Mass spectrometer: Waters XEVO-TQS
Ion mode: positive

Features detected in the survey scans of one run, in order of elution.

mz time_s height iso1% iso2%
687.011 42 1.4e7 - -
761.195 42 1.2e7 - -
359.018 43 2.1e7 - -
145.067 43 1.8e7 - -
144.683 43 1.7e7 - -
145.003 43 1.7e7 - -
414.966 43 1.6e7 - -
415.286 43 1.6e7 - -
359.146 43 1.6e7 - -
144.939 43 1.5e7 - -
144.875 43 1.5e7 - -
757.355 43 1.4e7 - -
357.033 44 2.1e7 - -
415.094 44 2.0e7 - -
356.841 44 1.9e7 - -
358.377 44 1.9e7 - -
415.222 44 1.8e7 - -
356.713 44 1.7e7 - -
371.372 44 1.7e7 - -
370.860 46 1.7e7 - -
338.853 48 1.8e7 - -
338.597 48 1.7e7 - -
298.010 48 1.3e7 - -
297.818 48 1.3e7 - -
344.806 48 1.3e7 - -
298.138 48 1.3e7 - -
338.468 48 1.3e7 - -
162.097 48 1.2e7 - -
257.039 48 1.2e7 - -
161.777 48 1.2e7 - -
297.946 48 1.2e7 - -
339.237 48 1.1e7 - -
257.167 48 9.0e6 - -
178.550 49 2.0e7 - -
269.458 49 1.9e7 - -
263.248 49 1.9e7 - -
338.789 49 1.9e7 - -
338.981 49 1.8e7 - -
338.725 49 1.6e7 - -
338.661 49 1.6e7 - -
339.109 49 1.6e7 - -
344.998 49 1.5e7 - -
179.382 49 1.4e7 - -
161.841 49 1.4e7 - -
344.934 49 1.4e7 - -
181.431 49 1.4e7 - -
263.312 49 1.3e7 - -
256.783 49 1.3e7 - -
338.533 49 1.2e7 - -
345.190 49 1.2e7 - -
262.416 49 1.2e7 - -
162.161 49 1.1e7 - -
256.590 49 1.0e7 - -
420.599 49 9.5e6 - -
267.474 50 2.0e7 - -
269.522 50 2.0e7 - -
338.917 50 1.7e7 - -
344.614 50 1.6e7 - -
800.687 50 1.5e7 - -
344.870 50 1.5e7 - -
344.742 50 1.4e7 - -
161.905 50 1.3e7 - -
339.173 50 1.3e7 - -
345.062 50 1.3e7 - -
344.678 50 1.3e7 - -
297.754 50 1.3e7 - -
161.969 50 1.2e7 - -
420.919 50 1.2e7 - -
162.033 50 1.2e7 - -
298.074 50 1.2e7 - -
420.983 50 1.2e7 - -
162.225 50 1.1e7 - -
297.882 50 1.1e7 - -
252.941 50 1.1e7 - -
420.791 50 1.1e7 - -
250.893 50 1.0e7 - -
420.663 50 9.5e6 - -
199.997 50 9.0e6 - -
268.946 50 9.0e6 - -
250.637 50 8.5e6 - -
270.226 51 2.1e7 - -
267.410 51 1.6e7 - -
345.126 51 1.4e7 - -
420.855 51 1.1e7 - -
161.649 51 1.1e7 - -
420.727 51 1.0e7 - -
252.813 51 9.3e6 - -
268.818 51 9.2e6 - -
421.047 51 8.8e6 - -
268.882 51 8.6e6 - -
250.957 51 8.5e6 - -
799.919 52 1.9e7 - -
800.623 52 1.6e7 - -
270.290 52 1.3e7 - -
502.791 52 1.1e7 - -
799.471 53 1.9e7 - -
250.701 53 7.7e6 - -
799.983 54 1.8e7 - -
356.905 54 1.2e7 - -
502.727 54 1.0e7 - -
356.649 54 1.0e7 - -
253.069 54 8.3e6 - -
800.879 55 1.6e7 - -
359.082 55 1.1e7 - -
835.186 55 1.1e7 - -
498.119 55 1.1e7 - -
799.535 56 2.1e7 - -
834.226 56 1.9e7 - -
834.290 56 1.9e7 - -
800.047 56 1.8e7 - -
800.111 56 1.8e7 - -
800.751 56 1.6e7 - -
801.135 56 1.6e7 - -
800.943 56 1.6e7 - -
834.482 56 1.5e7 - -
800.239 56 1.5e7 - -
801.519 56 1.3e7 - -
835.250 56 1.1e7 - -
802.031 56 1.0e7 - -
802.159 56 1.0e7 - -
801.903 56 9.3e6 - -
802.223 56 8.7e6 - -
798.703 57 2.1e7 - -
799.727 57 2.1e7 - -
799.343 57 2.1e7 - -
799.215 57 2.0e7 - -
798.511 57 1.9e7 - -
799.663 57 1.9e7 - -
750.890 57 1.9e7 - -
799.855 57 1.8e7 - -
799.791 57 1.8e7 - -
751.210 57 1.8e7 - -
751.018 57 1.8e7 - -
800.559 57 1.8e7 - -
800.303 57 1.7e7 - -
800.175 57 1.6e7 - -
800.815 57 1.6e7 - -
751.274 57 1.6e7 - -
800.431 57 1.5e7 - -
834.866 57 1.4e7 - -
801.199 57 1.4e7 - -
834.930 57 1.4e7 - -
801.263 57 1.4e7 - -
835.058 57 1.3e7 - -
834.674 57 1.3e7 - -
835.122 57 1.2e7 - -
801.327 57 1.2e7 - -
801.839 57 1.1e7 - -
752.106 57 1.0e7 - -
801.775 57 1.0e7 - -
801.647 57 1.0e7 - -
751.658 57 1.0e7 - -
799.279 58 2.1e7 - -
750.762 58 2.1e7 - -
798.575 58 2.0e7 - -
750.698 58 2.0e7 - -
751.146 58 1.9e7 - -
831.410 58 1.9e7 - -
750.826 58 1.9e7 - -
799.599 58 1.7e7 - -
750.634 58 1.7e7 - -
750.570 58 1.6e7 - -
800.367 58 1.6e7 - -
834.354 58 1.6e7 - -
801.071 58 1.5e7 - -
834.418 58 1.5e7 - -
834.546 58 1.4e7 - -
751.338 58 1.4e7 - -
750.506 58 1.4e7 - -
760.875 58 1.4e7 - -
760.939 58 1.3e7 - -
834.802 58 1.3e7 - -
835.314 58 1.3e7 - -
801.455 58 1.3e7 - -
751.722 58 9.8e6 - -
503.304 58 9.6e6 - -
751.978 58 9.2e6 - -
799.407 59 1.9e7 - -
751.082 59 1.8e7 - -
536.205 59 1.6e7 - -
801.007 59 1.6e7 - -
834.610 59 1.5e7 - -
761.003 59 1.4e7 - -
686.627 59 1.3e7 - -
801.391 59 1.3e7 - -
415.478 59 1.3e7 - -
751.402 59 1.2e7 - -
687.139 59 1.2e7 - -
415.158 60 1.7e7 - -
371.180 60 1.6e7 - -
414.902 60 1.5e7 - -
371.052 60 1.4e7 - -
414.774 60 1.4e7 - -
686.883 60 1.4e7 - -
751.466 60 1.2e7 - -
261.200 61 1.5e7 - -
261.264 61 1.5e7 - -
536.973 61 1.4e7 - -
260.752 61 1.4e7 - -
612.313 61 1.3e7 - -
